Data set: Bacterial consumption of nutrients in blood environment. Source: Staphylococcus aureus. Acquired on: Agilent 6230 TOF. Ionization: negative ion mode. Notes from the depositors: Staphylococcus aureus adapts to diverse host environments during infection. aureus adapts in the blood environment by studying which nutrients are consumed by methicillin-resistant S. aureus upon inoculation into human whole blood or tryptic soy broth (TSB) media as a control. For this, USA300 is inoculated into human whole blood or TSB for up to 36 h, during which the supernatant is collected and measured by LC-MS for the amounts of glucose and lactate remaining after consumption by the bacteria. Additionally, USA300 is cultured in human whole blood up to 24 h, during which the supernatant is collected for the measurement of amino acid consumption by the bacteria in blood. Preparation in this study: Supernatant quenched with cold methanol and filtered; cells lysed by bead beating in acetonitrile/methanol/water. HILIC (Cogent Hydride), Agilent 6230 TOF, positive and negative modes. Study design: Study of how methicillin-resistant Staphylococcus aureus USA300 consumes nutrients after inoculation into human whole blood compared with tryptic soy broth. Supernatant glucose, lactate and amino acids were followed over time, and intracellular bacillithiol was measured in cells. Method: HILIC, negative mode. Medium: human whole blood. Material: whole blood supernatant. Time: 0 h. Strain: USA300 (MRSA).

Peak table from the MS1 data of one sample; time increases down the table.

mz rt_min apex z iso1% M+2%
400.904 15.06 6.3e3 - - -
250.961 15.08 7.9e3 - - -
255.955 15.10 7.8e3 - - -
235.032 15.10 7.7e3 - - -
502.855 15.10 6.3e3 - - -
90.127 15.11 1.8e4 - - -
235.951 15.13 8.4e3 - - -
462.872 15.13 7.1e3 - - -
240.938 15.13 6.9e3 - - -
192.969 15.15 1.5e4 - - -
194.958 15.15 1.5e4 - - -
326.909 15.15 7.4e3 - - -
94.011 15.15 6.2e3 - - -
213.018 15.16 7.6e3 - - -
340.921 15.18 8.5e3 - - -
213.022 15.18 7.5e3 - - -
120.038 15.20 1.9e4 - - -
111.861 15.20 1.4e4 - - -
656.878 15.21 9.7e3 - - -
374.902 15.21 6.6e3 - - -
388.884 15.23 7.4e3 - - -
340.926 15.25 7.3e3 - - -
156.962 15.28 6.2e3 - - -
116.927 15.30 6.7e3 - - -
290.935 15.31 9.1e3 - - -
290.939 15.33 8.1e3 - - -
76.958 15.33 7.3e3 - - -
446.897 15.33 7.3e3 - - -
1038.015 15.33 6.2e3 - - -
482.867 15.35 7.7e3 - - -
211.967 15.35 7.2e3 - - -
250.957 15.35 7.0e3 - - -
266.934 15.35 6.4e3 - - -
524.839 15.36 6.2e3 - - -
90.128 15.38 1.8e4 - - -
456.859 15.38 6.2e3 - - -
410.890 15.40 6.8e3 - - -
368.893 15.41 9.6e3 - - -
656.880 15.43 1.0e4 - - -
194.961 15.46 1.9e4 - - -
508.868 15.46 7.1e3 - - -
400.902 15.48 8.2e3 - - -
296.936 15.48 7.5e3 - - -
398.899 15.48 7.0e3 - - -
514.869 15.48 6.9e3 - - -
446.888 15.48 6.8e3 - - -
436.876 15.48 6.7e3 - - -
544.831 15.55 6.7e3 - - -
410.897 15.56 6.4e3 - - -
300.909 15.58 1.4e4 - - -
424.892 15.58 6.8e3 - - -
1022.578 15.60 9.2e3 - - -
362.932 15.60 7.2e3 - - -
240.933 15.60 7.1e3 - - -
540.826 15.61 6.2e3 - - -
550.846 15.63 7.7e3 - - -
340.921 15.63 7.4e3 - - -
959.990 15.63 6.9e3 - - -
374.906 15.63 6.8e3 - - -
294.888 15.65 8.0e3 - - -
362.877 15.66 9.3e3 - - -
420.894 15.66 6.5e3 - - -
322.915 15.66 6.4e3 - - -
440.883 15.68 1.3e4 - - -
416.901 15.68 7.3e3 - - -
508.862 15.68 6.9e3 - - -
482.866 15.70 9.5e3 - - -
231.955 15.70 8.5e3 - - -
398.899 15.70 7.5e3 - - -
243.946 15.70 6.2e3 - - -
1037.996 15.71 8.4e3 - - -
474.860 15.71 6.8e3 - - -
206.956 15.71 6.5e3 - - -
410.899 15.73 1.0e4 - - -
175.964 15.73 9.8e3 - - -
476.856 15.73 7.7e3 - - -
466.871 15.73 7.7e3 - - -
544.836 15.73 7.2e3 - - -
502.853 15.73 7.1e3 - - -
462.863 15.73 6.7e3 - - -
356.915 15.75 1.1e4 - - -
414.881 15.75 1.1e4 - - -
160.974 15.75 1.0e4 - - -
258.922 15.75 9.1e3 - - -
150.947 15.75 7.2e3 - - -
388.884 15.76 9.7e3 - - -
456.861 15.76 7.2e3 - - -
362.878 15.78 1.2e4 - - -
294.948 15.78 8.1e3 - - -
211.968 15.78 7.3e3 - - -
486.863 15.78 6.2e3 - - -
460.870 15.80 7.3e3 - - -
434.870 15.80 7.2e3 - - -
522.828 15.80 6.6e3 - - -
500.851 15.80 6.1e3 - - -
532.827 15.83 6.7e3 - - -
528.850 15.83 6.4e3 - - -
454.857 15.85 6.9e3 - - -
284.937 15.85 6.6e3 - - -
407.900 15.85 6.4e3 - - -
452.865 15.85 6.2e3 - - -
392.899 15.86 9.6e3 - - -
234.914 15.86 8.5e3 - - -
211.962 15.86 7.8e3 - - -
206.959 15.86 7.3e3 - - -
198.964 15.88 1.1e4 - - -
212.960 15.88 9.8e3 - - -
508.860 15.88 6.7e3 - - -
131.958 15.90 6.6e3 - - -
196.954 15.91 1.2e4 - - -
394.901 15.91 8.6e3 - - -
322.917 15.91 7.3e3 - - -
168.981 15.91 6.7e3 - - -
464.848 15.91 6.4e3 - - -
284.942 15.91 6.2e3 - - -
356.913 15.93 1.1e4 - - -
90.130 15.95 1.7e4 - - -
308.922 15.98 8.3e3 - - -
331.920 16.00 9.5e3 - - -
428.894 16.00 8.7e3 - - -
452.859 16.00 7.2e3 - - -
374.900 16.00 7.1e3 - - -
354.912 16.00 7.0e3 - - -
198.965 16.03 1.2e4 - - -
1037.999 16.03 1.1e4 - - -
468.862 16.04 6.2e3 - - -
137.006 16.06 8.8e3 - - -
240.934 16.08 9.3e3 - - -
338.901 16.09 8.3e3 - - -
306.927 16.13 1.1e4 - - -
428.900 16.13 8.3e3 - - -
176.950 16.14 1.9e4 - - -
466.874 16.14 8.1e3 - - -
289.942 16.14 8.0e3 - - -
252.938 16.14 6.5e3 - - -
532.829 16.14 6.4e3 - - -
322.922 16.16 8.4e3 - - -
258.920 16.18 9.7e3 - - -
430.865 16.18 9.6e3 - - -
444.886 16.18 7.6e3 - - -
440.876 16.18 7.3e3 - - -
374.907 16.19 7.9e3 - - -
211.956 16.19 7.8e3 - - -
278.925 16.21 1.1e4 - - -
1021.612 16.23 1.2e4 - - -
428.895 16.23 8.4e3 - - -
294.891 16.23 7.5e3 - - -
90.132 16.24 1.6e4 - - -
212.956 16.24 1.1e4 - - -
290.932 16.24 9.4e3 - - -
281.938 16.24 9.1e3 - - -
262.925 16.29 9.4e3 - - -
482.862 16.29 6.5e3 - - -
428.898 16.31 9.8e3 - - -
398.897 16.31 6.8e3 - - -
322.918 16.33 8.0e3 - - -
206.956 16.33 6.4e3 - - -
312.908 16.34 7.1e3 - - -
155.004 16.36 3.9e4 - - -
196.954 16.36 1.2e4 - - -
550.846 16.39 6.6e3 - - -
438.878 16.41 8.5e3 - - -
354.918 16.41 6.7e3 - - -
1021.632 16.43 1.2e4 - - -
212.960 16.43 1.0e4 - - -
236.944 16.43 6.2e3 - - -
205.960 16.44 7.4e3 - - -
522.833 16.44 7.3e3 - - -
352.910 16.46 6.4e3 - - -
308.921 16.48 7.6e3 - - -
432.869 16.48 7.4e3 - - -
171.064 16.48 7.2e3 - - -
472.880 16.48 6.4e3 - - -
374.901 16.49 7.1e3 - - -
326.906 16.51 7.4e3 - - -
354.919 16.53 7.7e3 - - -
262.928 16.54 8.4e3 - - -
400.897 16.54 6.3e3 - - -
273.950 16.56 1.0e4 - - -
466.871 16.56 7.3e3 - - -
276.925 16.56 6.5e3 - - -
290.930 16.63 8.0e3 - - -
460.867 16.63 7.6e3 - - -
155.008 16.66 3.5e4 - - -
362.932 16.66 8.6e3 - - -
484.870 16.68 6.9e3 - - -
1021.617 16.69 1.2e4 - - -
436.872 16.69 6.4e3 - - -
472.878 16.73 6.8e3 - - -
290.935 16.74 9.3e3 - - -
206.957 16.76 7.1e3 - - -
294.893 16.76 7.0e3 - - -
211.958 16.78 8.6e3 - - -
376.905 16.78 7.8e3 - - -
209.960 16.79 1.7e4 - - -
362.880 16.79 1.3e4 - - -
484.871 16.79 6.6e3 - - -
205.958 16.81 6.2e3 - - -
212.956 16.83 1.2e4 - - -
322.920 16.83 6.9e3 - - -
